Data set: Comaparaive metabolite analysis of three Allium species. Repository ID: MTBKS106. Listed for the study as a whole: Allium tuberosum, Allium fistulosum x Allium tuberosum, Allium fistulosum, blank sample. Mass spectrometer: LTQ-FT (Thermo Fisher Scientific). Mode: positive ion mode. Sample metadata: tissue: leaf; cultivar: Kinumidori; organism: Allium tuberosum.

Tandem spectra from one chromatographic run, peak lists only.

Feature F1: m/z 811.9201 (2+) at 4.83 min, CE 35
{"peakList": [[666.3246,12],[680.2894,48],[681.0056,24],[722.8388,12],[723.6439,8],[728.1649,6],[736.7952,100],[737.5639,51],[788.4183,16],[789.1032,10],[793.6891,11],[794.5783,5],[802.2194,9],[1066.5331,6],[1164.5460,10],[1165.5812,21],[1166.6249,6],[1222.6926,9]]}

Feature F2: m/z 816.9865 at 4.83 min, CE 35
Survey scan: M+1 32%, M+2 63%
{"peakList": [[242.0669,8],[244.0932,5],[344.0218,7],[346.1050,17],[347.8914,9],[438.0168,30],[439.0569,13],[440.0126,100],[440.9875,26],[442.0380,51],[456.6658,3],[532.0894,3],[533.0726,3],[533.9865,13],[534.8890,5],[536.0307,7],[619.1589,6]]}

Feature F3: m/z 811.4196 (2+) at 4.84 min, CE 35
{"peakList": [[665.8488,12],[666.6188,12],[680.1066,71],[680.9783,18],[722.4671,10],[736.3420,100],[737.0916,95],[788.1793,23],[789.1895,7],[793.6519,13],[801.7390,9],[1065.4771,11],[1066.5500,7],[1164.5735,29],[1165.5601,16],[1166.5931,7],[1221.6149,10],[1222.6610,9]]}

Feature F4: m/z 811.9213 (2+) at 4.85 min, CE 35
{"peakList": [[666.3149,12],[667.1039,5],[680.3464,47],[681.1180,22],[723.1319,14],[728.5721,4],[736.8558,100],[737.5826,35],[788.4048,15],[789.1438,11],[793.6818,12],[802.2785,9],[1065.6388,4],[1066.5466,7],[1164.7141,10],[1165.6927,18],[1166.6680,7],[1222.6150,9]]}

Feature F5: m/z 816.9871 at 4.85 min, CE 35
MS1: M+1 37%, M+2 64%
{"peakList": [[242.0954,8],[343.9927,11],[345.9550,20],[348.0616,9],[438.0524,34],[438.9257,13],[439.9568,100],[440.9751,28],[441.9856,50],[455.8032,4],[457.0975,5],[458.9462,5],[532.0829,4],[533.9279,14],[535.0113,4],[535.9701,9],[619.1140,8],[621.1790,4]]}

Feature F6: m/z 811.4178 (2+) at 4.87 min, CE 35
{"peakList": [[666.0974,24],[680.0753,82],[681.0081,15],[722.6867,21],[723.5768,7],[736.3607,98],[737.0804,100],[788.1456,34],[789.0598,7],[793.0612,14],[794.0439,11],[802.0248,7],[1065.4321,13],[1066.5403,9],[1164.5635,22],[1165.5895,16],[1221.5348,8],[1222.5891,7]]}

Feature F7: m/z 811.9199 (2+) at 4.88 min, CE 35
{"peakList": [[666.2021,14],[667.0539,5],[679.9651,17],[680.6795,53],[723.0721,17],[728.1702,7],[736.8109,100],[737.5775,48],[788.4105,19],[789.0587,9],[793.8759,12],[802.2206,10],[995.5390,4],[1066.5828,8],[1164.5554,9],[1165.5481,19],[1166.5388,7],[1222.6433,10]]}

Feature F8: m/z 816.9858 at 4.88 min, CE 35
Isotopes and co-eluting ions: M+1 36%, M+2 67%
{"peakList": [[242.1113,7],[244.0660,4],[343.9730,7],[345.9481,15],[348.0500,8],[437.9433,30],[439.0236,13],[439.9874,100],[441.0436,17],[442.0427,46],[457.6783,6],[532.0277,3],[533.9771,13],[535.0097,3],[535.9733,6],[619.1426,4]]}

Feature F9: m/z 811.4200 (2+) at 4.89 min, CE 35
{"peakList": [[666.0364,11],[680.0887,50],[681.0532,11],[722.6251,12],[727.6450,5],[736.5842,100],[737.5255,23],[787.9038,12],[788.5955,13],[793.7984,8],[801.9954,6],[994.5463,4],[1065.5453,9],[1066.5615,5],[1164.5896,19],[1165.5612,8],[1221.5769,6],[1222.6078,4]]}

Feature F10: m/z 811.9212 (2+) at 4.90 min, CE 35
{"peakList": [[666.2947,14],[667.0169,5],[680.3177,48],[681.1274,17],[722.9882,18],[728.5643,4],[736.8129,100],[737.5126,47],[788.3692,20],[789.1086,11],[793.6595,13],[802.1888,11],[1065.5498,4],[1066.5023,9],[1164.6449,10],[1165.6350,21],[1166.6422,9],[1222.6046,8]]}

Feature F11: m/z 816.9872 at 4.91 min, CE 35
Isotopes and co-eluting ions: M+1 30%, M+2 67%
{"peakList": [[242.1082,7],[244.1425,5],[344.0844,7],[346.0776,18],[347.9551,8],[438.0352,34],[439.1469,18],[439.9485,100],[441.0212,27],[441.9529,49],[457.5311,8],[459.5325,5],[531.9535,4],[533.9807,14],[535.1019,4],[536.0035,5],[619.1082,6],[621.1827,4]]}

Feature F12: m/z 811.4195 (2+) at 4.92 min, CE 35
{"peakList": [[665.9462,13],[666.6494,7],[679.8820,46],[680.5454,34],[681.4362,7],[722.6541,22],[728.1953,7],[736.3620,92],[737.0702,100],[788.2004,29],[793.1034,10],[994.5148,8],[1065.5210,10],[1066.5657,7],[1164.5785,30],[1165.5151,16],[1221.6326,11],[1222.6981,9]]}

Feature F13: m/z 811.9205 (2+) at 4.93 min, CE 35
{"peakList": [[666.6174,11],[679.9255,9],[680.5353,48],[681.4327,6],[723.0414,15],[736.8347,100],[737.5891,35],[788.4112,18],[789.1087,8],[793.7931,8],[801.9385,5],[802.5837,4],[1065.5756,4],[1066.5605,7],[1164.6346,8],[1165.5956,18],[1166.5923,5],[1222.5994,7]]}

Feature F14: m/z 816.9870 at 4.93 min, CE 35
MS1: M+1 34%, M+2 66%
{"peakList": [[242.1024,7],[244.1922,5],[344.0398,7],[346.0166,15],[347.0753,4],[347.9654,7],[437.9844,31],[439.0923,17],[440.0180,100],[441.0528,23],[442.1013,48],[455.3490,4],[457.3967,7],[459.2756,4],[532.0907,4],[534.0870,13],[536.0349,7],[619.0501,7]]}

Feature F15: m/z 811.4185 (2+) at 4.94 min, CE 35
{"peakList": [[665.8271,6],[666.5298,9],[680.1135,52],[681.0392,8],[722.6401,12],[727.7584,5],[736.5814,100],[737.4808,19],[788.1326,18],[789.1786,4],[793.5795,6],[801.7039,5],[1065.4102,8],[1066.4437,4],[1164.5756,17],[1165.5575,8],[1221.6519,7],[1222.6006,4]]}

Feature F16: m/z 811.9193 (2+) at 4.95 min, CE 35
{"peakList": [[666.3139,13],[679.9676,13],[680.6028,46],[681.4889,6],[723.1593,13],[728.3981,4],[736.8552,100],[737.5784,29],[788.5659,23],[793.2131,4],[794.0510,9],[802.2054,7],[995.4803,4],[1066.5233,6],[1164.7441,10],[1165.5913,15],[1166.5923,7],[1222.6517,6]]}

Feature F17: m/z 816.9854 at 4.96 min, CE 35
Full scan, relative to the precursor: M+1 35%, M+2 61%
{"peakList": [[242.1152,7],[243.9861,6],[342.1314,4],[343.9988,10],[346.0099,14],[348.0450,7],[438.0166,38],[439.2143,14],[440.0711,100],[441.1122,29],[442.1067,52],[456.9890,6],[457.8080,5],[533.5474,10],[534.2259,11],[535.9902,5],[619.1899,7],[621.1865,4]]}

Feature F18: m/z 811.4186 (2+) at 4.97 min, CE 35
{"peakList": [[665.7820,9],[666.5707,7],[680.0909,50],[680.9144,9],[722.3806,6],[723.0768,8],[736.6663,100],[737.5761,15],[788.1068,17],[788.8970,4],[793.2965,9],[801.7864,6],[1065.4734,8],[1066.5575,4],[1164.5612,17],[1165.5471,9],[1221.6444,8],[1222.6785,4]]}

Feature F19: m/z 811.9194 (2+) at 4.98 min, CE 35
{"peakList": [[666.2604,16],[667.0667,8],[680.0071,19],[680.6984,55],[722.8561,17],[723.6195,8],[728.0949,5],[736.8140,100],[737.5347,50],[788.5870,24],[794.0501,11],[802.1362,10],[1065.7437,8],[1066.5715,8],[1164.7926,13],[1165.6228,20],[1166.6014,8],[1222.6704,6]]}

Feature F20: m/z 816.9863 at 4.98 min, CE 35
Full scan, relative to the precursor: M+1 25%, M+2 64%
{"peakList": [[242.1654,7],[244.0591,4],[344.0576,8],[346.0928,17],[348.0528,6],[438.0001,33],[439.0264,13],[439.9995,100],[440.9677,20],[442.0098,45],[455.5015,3],[457.4830,8],[459.4949,3],[532.0134,5],[534.0012,11],[535.0878,3],[535.9937,5],[619.1492,5]]}

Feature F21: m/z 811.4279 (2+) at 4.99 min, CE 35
{"peakList": [[665.8591,6],[666.4888,10],[680.1536,57],[681.0739,11],[722.6711,16],[727.7525,6],[736.5917,100],[737.5165,27],[788.1246,24],[789.0314,5],[793.1802,8],[794.0596,6],[801.6976,6],[1065.4917,9],[1164.6003,21],[1165.6105,11],[1166.6428,5],[1221.5369,8]]}

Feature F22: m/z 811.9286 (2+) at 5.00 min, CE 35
{"peakList": [[666.3047,11],[680.3266,46],[681.0945,15],[722.8493,12],[723.6290,6],[728.2282,9],[736.8196,100],[737.4200,33],[738.1866,8],[788.4247,17],[789.0754,8],[793.7498,9],[802.3029,12],[1066.5483,7],[1164.6398,10],[1165.6300,17],[1166.6345,5],[1222.6884,7]]}

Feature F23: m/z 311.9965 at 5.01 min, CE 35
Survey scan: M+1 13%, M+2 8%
{"peakList": [[177.0806,4],[179.0202,3],[204.0321,17],[206.0379,9],[209.0503,4],[210.1749,6],[211.1930,6],[242.0157,4],[246.0200,65],[247.0311,14],[248.0680,30],[249.0750,5],[269.9181,53],[283.9342,100]]}

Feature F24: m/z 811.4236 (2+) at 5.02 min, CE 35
{"peakList": [[666.1122,15],[680.1335,49],[681.0850,9],[722.4085,8],[723.0416,8],[727.7890,4],[736.6379,100],[737.5471,17],[788.0768,20],[789.0014,6],[793.2556,7],[801.7581,6],[994.4602,4],[1065.5900,7],[1164.6337,18],[1165.6256,9],[1221.6410,7],[1222.6699,5]]}

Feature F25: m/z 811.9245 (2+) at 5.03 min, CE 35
{"peakList": [[666.6136,15],[680.2595,46],[681.0773,26],[722.8766,13],[723.6497,6],[727.8184,5],[728.5709,5],[736.8696,100],[737.5874,38],[788.3868,17],[789.1343,10],[793.6335,11],[802.4733,6],[1066.5330,6],[1164.5376,7],[1165.6024,18],[1166.6914,6],[1222.6326,8]]}

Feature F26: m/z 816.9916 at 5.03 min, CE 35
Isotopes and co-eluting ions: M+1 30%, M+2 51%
{"peakList": [[242.1862,7],[244.0727,5],[344.0825,7],[346.0452,18],[348.0602,9],[438.0099,33],[438.9843,16],[439.9802,100],[440.9904,25],[441.9264,48],[457.6889,7],[458.9171,4],[532.0992,5],[533.1532,4],[533.9769,13],[536.0037,7],[619.1120,6],[621.2230,4]]}

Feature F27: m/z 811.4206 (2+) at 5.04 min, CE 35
{"peakList": [[666.0677,11],[680.1628,49],[681.0093,8],[722.6882,14],[727.7269,4],[736.6352,100],[737.5640,15],[788.1464,18],[789.0225,5],[793.2156,9],[794.2084,5],[801.6736,6],[994.4407,4],[1065.5311,8],[1164.5508,14],[1165.5630,10],[1221.6475,5],[1222.6991,5]]}

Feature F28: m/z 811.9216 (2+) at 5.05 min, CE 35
{"peakList": [[666.2941,12],[680.2951,47],[681.1140,15],[722.8427,13],[723.6432,6],[728.5667,4],[736.8659,100],[737.5724,35],[788.5782,23],[793.6367,9],[794.5125,4],[802.1993,6],[995.5803,4],[1066.5096,6],[1164.5696,8],[1165.5730,18],[1166.5337,8],[1222.6360,7]]}

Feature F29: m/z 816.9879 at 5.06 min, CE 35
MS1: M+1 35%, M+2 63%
{"peakList": [[242.1071,7],[244.0891,4],[344.0381,9],[345.0170,4],[346.0400,15],[348.1338,5],[437.9573,31],[438.9708,13],[440.0358,100],[441.0720,21],[442.0116,52],[456.8528,4],[532.1135,5],[534.0031,18],[534.8860,5],[535.9458,10],[619.1105,8],[722.4954,5]]}

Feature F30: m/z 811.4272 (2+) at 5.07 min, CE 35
{"peakList": [[666.1023,10],[679.8898,31],[680.5466,25],[722.5158,8],[723.2089,6],[736.6014,100],[737.6331,24],[788.1694,19],[789.0715,5],[793.1920,5],[794.1240,5],[801.6719,4],[994.5469,4],[1065.5284,6],[1066.5330,4],[1164.5515,15],[1165.5515,9],[1221.6184,6]]}
